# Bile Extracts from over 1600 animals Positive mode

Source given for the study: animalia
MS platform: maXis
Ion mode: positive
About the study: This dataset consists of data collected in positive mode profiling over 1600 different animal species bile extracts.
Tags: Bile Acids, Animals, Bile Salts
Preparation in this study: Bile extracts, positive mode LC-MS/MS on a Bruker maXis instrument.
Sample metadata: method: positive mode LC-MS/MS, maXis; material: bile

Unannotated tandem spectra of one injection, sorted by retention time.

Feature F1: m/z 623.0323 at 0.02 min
125.9913 → 4, 287.9432 → 5, 289.9424 → 8, 290.9272 → 4, 311.9455 → 4, 329.9545 → 4, 331.9533 → 13, 351.9594 → 10, 352.9465 → 4, 353.9534 → 7, 371.9647 → 5, 373.9622 → 5, 391.9723 → 5, 393.9697 → 26, 395.9616 → 6, 413.9718 → 16, 415.9721 → 15, 455.9872 → 19, 457.9854 → 5, 475.9964 → 21, 477.9851 → 40, 478.9890 → 5, 494.0055 → 4, 540.0055 → 100, 541.0120 → 11, 558.0176 → 32, 559.0237 → 4, 623.0307 → 92

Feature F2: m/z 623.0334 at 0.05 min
125.9911 → 4, 287.9487 → 6, 289.9403 → 5, 290.9283 → 4, 291.9357 → 4, 329.9592 → 5, 331.9574 → 12, 332.9388 → 3, 349.9642 → 4, 351.9611 → 8, 353.9531 → 4, 371.9685 → 3, 373.9651 → 5, 391.9765 → 4, 393.9687 → 22, 395.9565 → 3, 413.9743 → 11, 415.9721 → 15, 455.9900 → 17, 457.9893 → 5, 475.9924 → 23, 477.9862 → 38, 478.9977 → 4, 540.0051 → 100, 541.0117 → 11, 558.0151 → 33, 559.0207 → 4, 623.0298 → 83

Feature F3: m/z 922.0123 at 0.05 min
677.9630 → 5, 790.0132 → 5, 922.0110 → 100

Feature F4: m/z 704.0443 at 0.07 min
328.0060 → 6, 523.8210 → 5, 582.0132 → 8, 582.7935 → 5, 602.0174 → 18, 644.0078 → 100, 645.0071 → 11, 646.0165 → 12

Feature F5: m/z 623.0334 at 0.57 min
125.9894 → 5, 204.9768 → 4, 247.9314 → 4, 269.9338 → 5, 287.9449 → 4, 289.9402 → 8, 290.9309 → 6, 291.9409 → 5, 309.9535 → 4, 331.9528 → 14, 351.9606 → 9, 352.9442 → 5, 353.9582 → 5, 371.9681 → 3, 373.9619 → 4, 393.9704 → 22, 395.9633 → 4, 413.9736 → 16, 415.9728 → 16, 455.9886 → 21, 457.9826 → 8, 475.9937 → 22, 477.9897 → 42, 478.9834 → 5, 540.0054 → 100, 541.0002 → 11, 558.0161 → 29, 623.0308 → 93

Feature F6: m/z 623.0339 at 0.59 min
125.9907 → 5, 204.9750 → 4, 269.9386 → 5, 287.9437 → 4, 289.9415 → 8, 290.9230 → 4, 291.9404 → 4, 329.9611 → 6, 331.9540 → 9, 333.9480 → 4, 351.9589 → 10, 353.9569 → 5, 373.9672 → 4, 391.9734 → 3, 393.9690 → 21, 395.9659 → 3, 413.9749 → 13, 415.9762 → 12, 455.9848 → 23, 457.9807 → 7, 475.9931 → 23, 477.9888 → 37, 478.9883 → 5, 540.0049 → 95, 541.0091 → 14, 558.0151 → 37, 559.0148 → 5, 623.0319 → 100

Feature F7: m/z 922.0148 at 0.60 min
197.0709 → 5, 265.1215 → 4, 644.0263 → 4, 922.0174 → 100

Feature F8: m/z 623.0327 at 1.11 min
125.9900 → 4, 247.9329 → 4, 269.9348 → 4, 287.9471 → 5, 289.9344 → 6, 290.9274 → 5, 291.9326 → 4, 311.9473 → 5, 329.9558 → 6, 331.9490 → 10, 333.9476 → 4, 351.9604 → 7, 393.9693 → 20, 395.9642 → 4, 413.9731 → 12, 415.9735 → 12, 455.9861 → 19, 457.9817 → 6, 475.9875 → 17, 477.9891 → 35, 478.9760 → 4, 540.0070 → 98, 541.0103 → 14, 557.9548 → 6, 558.0154 → 29, 559.0256 → 4, 602.0235 → 4, 623.0319 → 100

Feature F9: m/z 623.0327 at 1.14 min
204.9682 → 5, 269.9408 → 4, 289.9432 → 8, 290.9266 → 5, 291.9352 → 4, 309.9534 → 4, 329.9539 → 4, 331.9520 → 12, 333.9452 → 5, 351.9633 → 8, 353.9569 → 5, 373.9584 → 5, 393.9676 → 22, 395.9668 → 5, 413.9767 → 17, 415.9716 → 17, 455.9841 → 18, 457.9840 → 6, 475.9943 → 23, 477.9902 → 39, 478.9476 → 4, 478.9849 → 5, 539.9050 → 8, 540.0068 → 99, 541.0076 → 13, 558.0152 → 32, 559.0197 → 5, 623.0295 → 100

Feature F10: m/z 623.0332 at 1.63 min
125.9892 → 4, 204.9689 → 4, 269.9379 → 4, 287.9493 → 5, 289.9418 → 7, 290.9293 → 5, 291.9366 → 5, 311.9413 → 4, 329.9556 → 4, 331.9548 → 12, 351.9615 → 7, 353.9555 → 4, 373.9652 → 4, 393.9687 → 18, 394.9745 → 4, 413.9731 → 13, 415.9692 → 11, 455.9878 → 19, 457.9859 → 5, 475.9913 → 24, 477.9877 → 40, 478.9824 → 5, 539.8820 → 4, 540.0050 → 91, 541.0121 → 12, 558.0182 → 35, 559.0233 → 4, 623.0329 → 100

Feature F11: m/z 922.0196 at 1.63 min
236.0870 → 3, 677.9495 → 3, 789.9930 → 6, 922.0126 → 100

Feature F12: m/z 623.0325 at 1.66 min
125.9905 → 5, 245.9316 → 4, 269.9357 → 4, 289.9402 → 6, 291.9399 → 5, 309.9506 → 4, 329.9517 → 6, 331.9519 → 11, 349.9633 → 4, 351.9580 → 10, 353.9557 → 4, 373.9635 → 5, 391.9758 → 4, 393.9679 → 25, 395.9661 → 6, 413.9754 → 15, 415.9712 → 13, 455.9884 → 21, 457.9821 → 6, 475.9930 → 24, 477.9873 → 40, 478.9898 → 5, 539.9047 → 6, 540.0046 → 100, 541.0045 → 14, 558.0129 → 30, 559.0247 → 5, 623.0331 → 96

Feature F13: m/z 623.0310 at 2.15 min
125.9920 → 5, 204.9747 → 4, 269.9373 → 5, 287.9470 → 5, 289.9433 → 7, 291.9413 → 5, 329.9567 → 4, 331.9514 → 12, 349.9626 → 4, 351.9607 → 11, 352.9413 → 4, 353.9554 → 5, 373.9659 → 4, 393.9702 → 17, 395.9578 → 5, 413.9782 → 14, 415.9715 → 14, 455.9870 → 21, 457.9830 → 5, 475.9428 → 5, 475.9909 → 22, 477.9870 → 35, 478.9824 → 7, 540.0060 → 92, 541.0090 → 12, 558.0182 → 31, 559.0215 → 4, 623.0306 → 100

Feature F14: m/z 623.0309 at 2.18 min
125.9876 → 5, 245.9334 → 4, 247.9363 → 4, 269.9361 → 6, 274.9327 → 4, 287.9479 → 4, 289.9405 → 6, 331.9535 → 9, 351.9585 → 9, 353.9508 → 6, 373.9523 → 4, 393.9696 → 22, 395.9688 → 4, 411.9729 → 4, 413.9767 → 14, 415.9719 → 14, 455.9823 → 15, 457.9667 → 5, 475.9943 → 18, 477.9861 → 45, 478.9935 → 6, 540.0056 → 96, 541.0059 → 13, 558.0187 → 23, 559.0212 → 6, 602.0186 → 4, 623.0329 → 100

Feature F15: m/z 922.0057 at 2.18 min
177.0244 → 100, 677.9865 → 82

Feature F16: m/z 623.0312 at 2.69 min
245.9350 → 5, 269.9383 → 4, 287.9512 → 5, 289.9450 → 7, 290.9267 → 4, 291.9402 → 6, 311.9475 → 4, 329.9586 → 5, 331.9503 → 15, 333.9544 → 5, 351.9558 → 8, 352.9484 → 4, 353.9558 → 4, 393.9701 → 25, 395.9688 → 4, 413.9755 → 15, 415.9710 → 14, 455.9845 → 20, 457.9782 → 6, 475.9908 → 19, 477.9878 → 41, 478.9794 → 4, 540.0046 → 100, 541.0032 → 13, 558.0168 → 32, 559.0216 → 5, 602.0271 → 4, 623.0316 → 91

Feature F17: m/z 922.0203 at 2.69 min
188.0897 → 3, 209.0787 → 3, 299.1173 → 4, 301.0725 → 39, 303.0667 → 5, 922.0163 → 100

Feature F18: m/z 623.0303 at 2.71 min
269.9356 → 4, 287.9501 → 5, 289.9415 → 10, 290.9271 → 5, 291.9344 → 5, 309.9494 → 4, 329.9546 → 5, 331.9553 → 9, 349.9615 → 5, 351.9582 → 9, 353.9542 → 7, 373.9648 → 4, 393.9689 → 22, 395.9690 → 4, 413.9722 → 17, 415.9746 → 18, 416.9562 → 4, 455.9872 → 19, 457.9855 → 8, 475.9931 → 29, 477.9901 → 45, 478.9900 → 7, 539.9000 → 5, 540.0063 → 100, 541.0035 → 9, 558.0162 → 31, 559.0211 → 5, 623.0315 → 95

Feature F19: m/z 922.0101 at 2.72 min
301.0187 → 5, 301.0689 → 18, 302.0532 → 5, 590.2327 → 6, 637.4863 → 5, 683.0439 → 5, 687.9341 → 5, 789.9266 → 6, 789.9809 → 6, 922.0179 → 100

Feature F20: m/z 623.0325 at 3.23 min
125.9907 → 5, 269.9337 → 5, 287.9427 → 4, 289.9408 → 6, 290.9256 → 4, 291.9374 → 4, 292.9246 → 5, 329.9597 → 5, 331.9521 → 15, 333.9464 → 5, 349.9593 → 4, 351.9560 → 9, 353.9489 → 5, 393.9692 → 23, 395.9727 → 4, 413.9743 → 18, 414.9708 → 3, 415.9707 → 16, 455.9859 → 23, 457.9856 → 6, 475.9937 → 25, 477.9909 → 42, 478.9859 → 5, 540.0060 → 100, 541.0029 → 11, 558.0168 → 31, 559.0206 → 4, 623.0335 → 90

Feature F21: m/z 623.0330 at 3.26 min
267.9387 → 4, 287.9486 → 6, 289.9471 → 6, 291.9399 → 5, 311.9510 → 4, 331.9539 → 10, 333.9468 → 4, 351.9580 → 10, 352.9324 → 5, 353.9478 → 5, 371.9704 → 4, 373.9677 → 5, 393.9686 → 24, 395.9645 → 6, 413.9704 → 12, 415.9725 → 13, 416.9634 → 4, 455.9862 → 18, 457.9863 → 9, 475.9909 → 17, 477.9874 → 41, 478.9827 → 4, 494.0062 → 5, 540.0075 → 100, 541.0074 → 11, 558.0179 → 34, 559.0211 → 6, 623.0328 → 94

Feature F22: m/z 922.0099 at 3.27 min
644.0036 → 5, 749.2642 → 6, 790.0007 → 8, 922.0081 → 100

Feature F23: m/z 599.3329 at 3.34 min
126.0219 → 13, 203.0500 → 8, 208.0585 → 9, 227.1479 → 9, 394.3092 → 11, 402.2771 → 8, 420.2902 → 11, 421.2834 → 8, 438.2206 → 8, 438.2974 → 56, 439.2851 → 9, 439.3106 → 13, 456.3088 → 85, 457.2957 → 18, 458.2933 → 12, 474.3124 → 100, 475.1962 → 11, 475.2693 → 17, 475.3282 → 38, 476.3296 → 11, 563.1870 → 7, 563.2852 → 30, 563.3215 → 28, 564.3148 → 13, 581.3115 → 30, 582.2967 → 9, 582.3251 → 12, 599.3391 → 40

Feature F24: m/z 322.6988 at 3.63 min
107.0836 → 8, 108.0064 → 10, 111.0803 → 6, 126.0196 → 100, 128.0166 → 12, 130.0813 → 34, 133.0981 → 7, 147.1124 → 21, 157.0996 → 6, 173.1281 → 11, 197.1310 → 8, 199.1381 → 6, 199.9930 → 10, 201.1630 → 8, 203.1044 → 6, 208.0595 → 13, 211.1440 → 10, 213.1697 → 6, 221.1818 → 6, 227.1423 → 7, 229.1621 → 7, 245.1505 → 6, 255.2175 → 7, 278.1692 → 7, 281.2021 → 8, 295.2367 → 7, 296.2361 → 7, 319.2169 → 7

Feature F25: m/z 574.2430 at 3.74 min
126.0230 → 5, 323.2318 → 6, 337.2512 → 3, 413.2319 → 3, 416.2918 → 28, 429.2963 → 3, 434.3035 → 95, 435.2213 → 4, 435.2994 → 10, 450.3123 → 10, 451.3106 → 5, 452.3143 → 100, 453.3200 → 13, 535.2093 → 3, 537.1732 → 3, 539.2317 → 3, 541.3060 → 9, 559.3255 → 15, 572.2346 → 6, 574.2397 → 77

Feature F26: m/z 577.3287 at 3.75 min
126.0202 → 4, 185.1249 → 3, 199.1374 → 3, 208.0623 → 6, 416.2959 → 35, 417.2374 → 3, 417.2978 → 7, 418.2936 → 4, 434.3032 → 100, 435.2993 → 32, 436.2655 → 5, 436.3087 → 7, 452.3148 → 95, 453.1972 → 5, 453.3112 → 29, 454.2972 → 5, 462.2146 → 5, 462.2716 → 5, 541.3112 → 11, 559.2838 → 4, 559.3276 → 7, 560.3215 → 3, 574.2255 → 11, 575.2473 → 10, 577.3301 → 14

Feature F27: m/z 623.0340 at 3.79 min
269.9362 → 5, 274.9331 → 5, 287.9453 → 5, 289.9437 → 8, 331.9508 → 14, 337.2497 → 5, 351.9598 → 9, 353.9433 → 5, 393.9658 → 21, 411.9792 → 5, 413.9742 → 15, 415.9706 → 17, 416.9601 → 5, 420.2574 → 5, 455.9897 → 18, 457.9860 → 7, 462.2668 → 45, 463.2646 → 12, 464.2664 → 6, 475.9929 → 20, 477.9893 → 42, 478.9904 → 5, 480.2763 → 6, 540.0048 → 100, 541.0065 → 14, 558.0153 → 33, 587.2894 → 8, 623.0322 → 96

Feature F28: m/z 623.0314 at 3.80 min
125.9895 → 5, 269.9363 → 7, 287.9449 → 5, 289.9409 → 8, 311.9431 → 5, 329.9572 → 5, 331.9555 → 14, 333.9523 → 4, 351.9585 → 11, 352.9376 → 5, 353.9514 → 5, 373.9615 → 5, 393.9678 → 30, 395.9610 → 6, 411.9802 → 4, 413.9771 → 17, 415.9737 → 17, 455.9874 → 23, 457.9814 → 6, 462.2677 → 8, 475.9951 → 25, 477.9901 → 45, 478.9909 → 4, 540.0065 → 100, 541.0079 → 14, 558.0164 → 39, 559.0241 → 5, 623.0308 → 88

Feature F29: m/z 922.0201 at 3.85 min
186.0715 → 6, 229.1115 → 6, 301.1151 → 7, 325.1687 → 5, 343.0918 → 5, 543.9637 → 5, 556.2347 → 12, 557.2386 → 6, 922.0258 → 100

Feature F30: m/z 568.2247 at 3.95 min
126.0078 → 9, 141.0927 → 8, 148.0042 → 17, 154.0851 → 12, 208.0570 → 8, 209.1316 → 14, 218.0446 → 8, 236.0607 → 41, 238.0575 → 8, 267.1632 → 22, 285.1078 → 7, 285.1849 → 67, 286.1909 → 11, 351.2331 → 17, 369.2329 → 12, 389.2431 → 7, 407.2548 → 15, 409.2345 → 10, 425.2191 → 8, 425.2534 → 12, 548.1756 → 14, 550.2209 → 24, 551.1738 → 7, 551.2120 → 12, 551.2501 → 7, 566.1594 → 11, 566.1989 → 13, 568.2267 → 100
